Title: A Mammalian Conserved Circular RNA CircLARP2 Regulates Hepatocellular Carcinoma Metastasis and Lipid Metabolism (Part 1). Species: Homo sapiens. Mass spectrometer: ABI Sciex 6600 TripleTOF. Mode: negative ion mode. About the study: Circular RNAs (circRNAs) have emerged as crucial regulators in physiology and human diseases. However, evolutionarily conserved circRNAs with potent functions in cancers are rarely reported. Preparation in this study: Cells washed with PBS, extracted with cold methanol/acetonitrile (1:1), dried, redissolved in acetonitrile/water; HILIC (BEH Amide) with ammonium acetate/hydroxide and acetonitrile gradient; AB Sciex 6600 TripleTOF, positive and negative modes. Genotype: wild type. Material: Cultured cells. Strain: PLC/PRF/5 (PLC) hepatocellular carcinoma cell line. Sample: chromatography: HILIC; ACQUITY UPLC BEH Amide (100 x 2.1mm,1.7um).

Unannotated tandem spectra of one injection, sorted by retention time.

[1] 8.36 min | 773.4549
Large (over 50%):
773.450 96.969
Medium (15 to 50%):
78.959 729.436
Small (up to 15%):
96.980 729.394 308.969 487.947 591.058 699.395 730.430 770.077

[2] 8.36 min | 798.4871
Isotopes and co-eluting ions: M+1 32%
Large (over 50%):
798.491
Small (up to 15%):
773.430 700.392 729.424 774.196 774.454

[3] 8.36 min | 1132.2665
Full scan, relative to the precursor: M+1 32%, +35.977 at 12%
Large (over 50%):
949.188
Medium (15 to 50%):
931.191 766.120 748.134 798.483 1072.361
Small (up to 15%):
565.040 565.053 748.107 766.159 931.123 932.182 1072.195 1114.220 1114.248 280.036 583.040 748.073 798.427 798.507 949.278 950.153 950.201 985.754 1058.894 1095.724

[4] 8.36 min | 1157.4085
Large (over 50%):
1097.385
Medium (15 to 50%):
994.301 914.323 1038.305
Small (up to 15%):
425.085 811.231 974.173 994.327 1038.268 1098.391 811.267 949.201 974.256 974.331 975.138 975.199 995.276 995.307 1012.344 1039.310 1059.552 1097.036 1098.353

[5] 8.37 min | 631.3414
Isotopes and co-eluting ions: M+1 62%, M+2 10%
Large (over 50%):
631.338
Medium (15 to 50%):
587.310
Small (up to 15%):
428.208 384.184 613.332 569.310 613.304 265.054 330.184 448.012 78.959 96.968 204.989 542.303 629.363 184.104 199.074 224.930 238.116 253.093 259.131 271.103 295.157 345.036 370.182 429.226 447.090 448.071 448.151 494.225 498.247 542.271 576.197 585.452 588.308

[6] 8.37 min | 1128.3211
Large (over 50%):
1128.312
Small (up to 15%):
631.335 929.293 194.944 587.327 631.370 945.209 330.163 569.300 579.010 580.224 632.342 911.283 929.340 946.112 954.281 1030.162 1036.992 1037.042 1068.040 1110.326 1110.359 1111.328 1124.525 1124.695 1124.798

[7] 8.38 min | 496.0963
Large (over 50%):
111.014
Medium (15 to 50%):
496.091
Small (up to 15%):
155.001 173.011 238.897 254.075 101.025 179.047 304.061 344.107

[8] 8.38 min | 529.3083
Large (over 50%):
529.313
Small (up to 15%):
201.097 346.044 111.009 204.987 410.119 496.101 512.273 96.965 176.938 210.991 232.084 248.015 347.072 376.135 401.236 408.116 486.294 527.646

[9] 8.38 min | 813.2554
Large (over 50%):
529.316 813.250 529.297 630.156 630.184
Medium (15 to 50%):
194.938 204.989 447.060 447.081 467.069 527.091 530.348 547.029 591.044 650.139 735.295 783.026 783.266 798.011 807.346

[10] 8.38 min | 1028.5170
Large (over 50%):
1028.521
Small (up to 15%):
991.887 991.516 194.952 540.051 991.480 991.688 991.723 992.078 194.938 447.084 845.892 845.929 846.060 930.197 936.933 991.285 992.294 992.317 1010.454 1010.507 1011.521 1019.389

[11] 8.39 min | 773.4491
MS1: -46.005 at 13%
Large (over 50%):
773.446
Medium (15 to 50%):
729.428
Small (up to 15%):
591.058 729.394 308.973 408.002 468.133 492.028 729.470 730.423

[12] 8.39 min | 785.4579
Large (over 50%):
741.431
Medium (15 to 50%):
697.394 773.426
Small (up to 15%):
96.970 603.030 742.396 742.419 194.934 280.024 419.955 585.023 640.356 697.368 773.485 782.994

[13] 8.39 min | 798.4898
Large (over 50%):
798.487
Small (up to 15%):
741.416 785.442 414.802 742.419 754.427

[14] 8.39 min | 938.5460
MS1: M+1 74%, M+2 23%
Large (over 50%):
798.479 194.942 935.557
Medium (15 to 50%):
683.379 755.053 920.511

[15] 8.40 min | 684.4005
Large (over 50%):
640.370
Small (up to 15%):
318.879 641.384 318.852 501.930 641.369 312.165 529.313 606.291 96.970 261.136 262.130 280.038 421.961 483.939 501.914

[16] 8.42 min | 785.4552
Large (over 50%):
785.457 741.427
Small (up to 15%):
697.419 742.430 280.036 96.970 78.960 194.948 603.030

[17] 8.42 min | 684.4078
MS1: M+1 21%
Large (over 50%):
640.377
Medium (15 to 50%):
684.415 501.936
Small (up to 15%):
262.132 318.862 606.291 640.330 641.380

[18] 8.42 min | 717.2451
Large (over 50%):
168.044 467.148 515.149 640.359
Medium (15 to 50%):
176.931 179.053 221.067 242.072 263.070 323.093 355.134 413.121 485.148 486.139 493.179 503.155 629.183 641.366 673.198 673.351 699.328

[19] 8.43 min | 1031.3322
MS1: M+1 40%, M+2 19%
Large (over 50%):
1031.334
Small (up to 15%):
971.183 788.109 971.157 194.944 485.133 503.152 788.125 848.104 849.078 849.111 971.376 989.282 989.330 989.361 989.397 989.441 994.694

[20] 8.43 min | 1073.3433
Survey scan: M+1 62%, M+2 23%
Large (over 50%):
1073.331
Medium (15 to 50%):
989.326
Small (up to 15%):
485.145 990.298 647.215 1069.964 161.044 341.101 503.170 575.168 629.193 890.239 1031.311 1031.370 413.129 467.142 486.148 503.136 575.195 975.220 1031.275 1032.336 125.022 176.929 221.063 341.121 383.110 545.163 629.214 648.209 809.251 845.246 890.164 891.052 891.203 971.306

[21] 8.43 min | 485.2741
Large (over 50%):
113.026 161.049 168.040 369.253 369.277
Medium (15 to 50%):
59.016 101.022 158.927 198.913 221.075

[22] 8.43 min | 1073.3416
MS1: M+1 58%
Large (over 50%):
1073.345
Medium (15 to 50%):
989.308
Small (up to 15%):
485.151 647.186 647.226 503.164 341.093 575.168 575.188 989.401 990.307 113.023 161.045 194.944 280.050 323.091 341.127 383.108 467.117 467.160 485.102 486.155 503.139 569.172 629.179 827.258 845.262 890.025 890.205 989.189 989.237 989.529 990.263 990.391 1069.969

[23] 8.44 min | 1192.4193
Large (over 50%):
1091.346
Medium (15 to 50%):
1092.339 1133.291
Small (up to 15%):
1073.345 1151.438 280.034 989.326 1031.325 1072.272 1073.363 1092.395 1132.251 1133.055 1133.239 1151.261 1174.404

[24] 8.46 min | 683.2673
Large (over 50%):
261.127 605.289
Medium (15 to 50%):
683.269 640.384
Small (up to 15%):
61.992 402.004 402.994 499.920 96.973 114.057 174.073 216.923 216.935 218.931 312.155 316.833 316.865 343.144 401.970 412.185 433.092 499.936 499.955 557.015 562.254 606.278 639.179 639.261 639.307 640.413 666.024

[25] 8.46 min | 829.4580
Large (over 50%):
280.034 829.454
Medium (15 to 50%):
646.175 96.972
Small (up to 15%):
463.093 628.161 78.963 647.169 279.155 281.034 445.081 629.176

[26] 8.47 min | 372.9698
Large (over 50%):
78.959 111.009
Medium (15 to 50%):
59.013 96.972 112.039 155.005 198.949 198.960

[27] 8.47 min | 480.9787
Large (over 50%):
444.947 272.087
Medium (15 to 50%):
306.075 444.915
Small (up to 15%):
78.955 128.031 158.913 160.002 167.045 179.043 185.057 300.864 304.056 304.070 401.936

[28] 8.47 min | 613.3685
Large (over 50%):
306.073 308.082 322.036 569.343 308.060 485.191 613.370
Medium (15 to 50%):
272.082 306.088 307.082 143.043 168.042 179.045 221.057 304.048 306.097 323.038 340.024 484.115 595.308 596.134

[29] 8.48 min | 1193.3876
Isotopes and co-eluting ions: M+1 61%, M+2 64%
Large (over 50%):
1193.385
Small (up to 15%):
1092.334 1092.358 1031.361 1157.171 1157.247 1189.607 176.936 194.946 1073.229 1074.298 1095.174 1095.229 1133.248 1133.305 1175.155 1189.636

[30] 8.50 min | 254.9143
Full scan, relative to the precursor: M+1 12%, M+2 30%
Large (over 50%):
78.958 218.889
Medium (15 to 50%):
156.937 236.906 138.925
Small (up to 15%):
96.964 62.963 96.970 131.084 218.204

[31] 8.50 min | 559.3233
Large (over 50%):
559.319 529.306
Medium (15 to 50%):
156.937 78.958 176.940 192.987 218.891 280.031 347.051 515.296 541.293

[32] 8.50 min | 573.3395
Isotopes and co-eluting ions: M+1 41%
Large (over 50%):
573.340
Medium (15 to 50%):
529.326 530.303 543.325
Small (up to 15%):
342.145 472.283 475.108 555.312 559.333

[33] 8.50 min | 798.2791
Large (over 50%):
573.330 341.111 648.195 687.728 798.272
Medium (15 to 50%):
168.038 179.053 263.075 323.083 323.099 383.108 503.177 524.150 524.176 529.293 545.164 566.166 596.193 629.201 665.223 687.691 688.210 708.716 795.813

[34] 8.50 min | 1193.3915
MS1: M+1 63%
Large (over 50%):
798.483
Medium (15 to 50%):
96.966 1092.312 1133.344

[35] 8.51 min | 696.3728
Large (over 50%):
696.366
Medium (15 to 50%):
330.865
Small (up to 15%):
179.055 383.119 443.144 513.947 656.366 78.957 96.968 194.942 242.072 280.036 323.096 341.101 415.956 495.922 495.941 503.158 580.335 580.356 581.324 629.179 652.172 652.387

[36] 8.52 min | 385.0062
Large (over 50%):
111.015
Medium (15 to 50%):
210.999

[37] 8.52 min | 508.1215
Large (over 50%):
111.002 311.138 387.095

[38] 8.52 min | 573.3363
Large (over 50%):
573.333
Medium (15 to 50%):
529.299 529.335 128.034 300.874 530.305 543.321 555.335

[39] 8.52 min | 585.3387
Large (over 50%):
573.339 541.302
Medium (15 to 50%):
529.270 529.296 542.296

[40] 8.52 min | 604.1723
Large (over 50%):
380.017 384.980 420.825 585.322
Medium (15 to 50%):
158.923 282.033 305.004 318.866 402.968 403.002 541.322
